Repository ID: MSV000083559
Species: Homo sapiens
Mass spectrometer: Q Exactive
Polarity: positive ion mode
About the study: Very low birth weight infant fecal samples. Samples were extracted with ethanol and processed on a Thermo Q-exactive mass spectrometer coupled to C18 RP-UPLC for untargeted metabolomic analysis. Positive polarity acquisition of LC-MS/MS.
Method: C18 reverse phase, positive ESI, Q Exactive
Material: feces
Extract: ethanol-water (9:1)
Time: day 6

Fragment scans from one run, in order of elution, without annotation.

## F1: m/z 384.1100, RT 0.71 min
mz_values = [85.0285, 97.0285, 108.1334, 115.0390, 136.0621, 140.0682, 157.0496, 162.0775, 206.0675, 219.0175, 234.0628, 237.0281, 252.0728, 253.0757, 339.0760, 378.1035, 384.1129];
intensity_values = [2, 7, 2, 3, 4, 9, 19, 8, 3, 4, 4, 7, 100, 11, 9, 2, 14];

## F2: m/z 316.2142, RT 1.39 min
mz_values = [85.0651, 87.0442, 105.0335, 106.0367, 123.0444, 149.0598, 150.0632, 159.0652, 165.0546, 175.0966, 176.0911, 216.1232, 217.1269, 263.1485, 316.2116];
intensity_values = [2, 30, 20, 2, 3, 100, 16, 7, 7, 7, 6, 28, 3, 2, 28];

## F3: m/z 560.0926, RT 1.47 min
mz_values = [70.0658, 74.9653, 167.0703, 177.0564, 329.1425, 345.1342, 359.1536, 377.1666, 409.0967, 427.1118, 457.1204, 458.1220, 475.1311];
intensity_values = [5, 5, 100, 5, 8, 9, 8, 6, 18, 7, 63, 7, 33];

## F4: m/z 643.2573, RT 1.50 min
mz_values = [56.0305, 126.0219, 195.9119, 208.0642, 209.1326, 213.1679, 224.1185, 247.1478, 279.1723, 305.1924, 312.3100, 313.1940, 319.2068, 328.1572, 331.2060, 332.2078, 349.2161, 350.2188, 367.2260, 456.2202, 457.1206, 462.2313, 474.2324, 475.1303, 492.2432, 510.2540];
intensity_values = [5, 100, 6, 30, 11, 8, 7, 10, 10, 6, 7, 14, 12, 7, 51, 12, 55, 15, 11, 14, 30, 26, 12, 13, 57, 13];

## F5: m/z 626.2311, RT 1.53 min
mz_values = [85.0644, 105.0334, 126.0219, 208.0639, 209.1318, 275.1790, 287.1814, 313.1949, 331.2051, 332.2082, 349.2166, 456.2176, 462.2310, 474.2311, 492.2424];
intensity_values = [7, 8, 100, 7, 10, 7, 7, 14, 42, 8, 59, 15, 15, 13, 25];

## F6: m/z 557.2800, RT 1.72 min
mz_values = [74.0967, 97.0284, 140.0683, 557.2777];
intensity_values = [6, 5, 100, 96];

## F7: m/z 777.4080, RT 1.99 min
mz_values = [70.0655, 89.0597, 98.0115, 138.0553, 169.0778, 222.9893, 231.9818, 249.1119, 268.1149, 288.7062, 330.1226, 344.8106, 514.4931, 777.4114];
intensity_values = [10, 8, 6, 9, 6, 7, 7, 11, 7, 8, 7, 7, 7, 100];

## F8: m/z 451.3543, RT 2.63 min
mz_values = [67.0546, 69.0702, 81.0701, 85.0286, 88.0394, 91.0544, 93.0699, 95.0856, 107.0857, 109.1012, 113.0962, 121.1011, 122.0271, 125.0962, 147.1170, 149.0235, 159.1170, 161.1324, 165.1275, 227.1265, 245.1380, 277.2168, 293.2111, 295.2275, 337.2526, 355.2628, 380.2960, 398.3063];
intensity_values = [44, 54, 77, 40, 48, 61, 54, 100, 59, 48, 43, 72, 68, 53, 62, 42, 55, 48, 63, 41, 53, 57, 43, 46, 69, 58, 62, 73];

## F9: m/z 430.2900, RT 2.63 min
mz_values = [81.0701, 85.0286, 93.0700, 95.0856, 97.0649, 99.0441, 105.0699, 107.0856, 109.0648, 109.1012, 119.0856, 121.1012, 123.0806, 125.0961, 127.0755, 131.0855, 133.1012, 135.0805, 145.1014, 147.1171, 153.0911, 157.1015, 159.1171, 165.0910, 173.1325, 183.1015, 209.1328, 333.2212];
intensity_values = [90, 47, 93, 100, 44, 97, 56, 77, 67, 62, 92, 72, 65, 84, 81, 45, 71, 57, 82, 68, 53, 49, 74, 45, 49, 46, 62, 87];

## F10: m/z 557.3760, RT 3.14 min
mz_values = [67.0546, 69.0703, 71.0496, 81.0701, 85.0650, 93.0700, 95.0856, 97.0649, 99.0805, 107.0855, 109.0649, 109.1013, 119.0857, 121.1011, 125.0962, 126.0220, 133.1013, 135.1168, 143.1067, 145.1012, 147.1170, 149.0963, 159.1169, 165.0911, 173.1323, 219.1381, 221.1539, 249.1847];
intensity_values = [46, 47, 41, 100, 38, 68, 91, 39, 42, 91, 40, 77, 55, 66, 69, 54, 66, 41, 46, 54, 49, 42, 52, 42, 40, 42, 39, 42];

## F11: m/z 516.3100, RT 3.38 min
mz_values = [67.0547, 69.0703, 71.0496, 81.0702, 83.0857, 85.0286, 85.0651, 93.0700, 95.0858, 97.1013, 99.0443, 105.0703, 107.0857, 109.1013, 119.0856, 121.1014, 125.0964, 133.1015, 135.1171, 147.1172, 149.0960, 151.1120, 162.1125, 183.1005, 221.1553, 223.1705, 227.1283, 239.1638];
intensity_values = [45, 44, 38, 100, 35, 51, 39, 70, 99, 35, 49, 37, 74, 78, 47, 57, 83, 53, 45, 45, 44, 36, 44, 36, 37, 35, 91, 36];

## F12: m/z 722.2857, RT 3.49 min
mz_values = [81.0702, 95.0856, 271.1433, 287.1386, 297.1238, 299.1386, 300.1418, 303.1329, 315.1336, 316.1372, 418.1445, 436.1526, 493.3355];
intensity_values = [4, 2, 3, 6, 2, 100, 17, 7, 56, 10, 5, 3, 4];
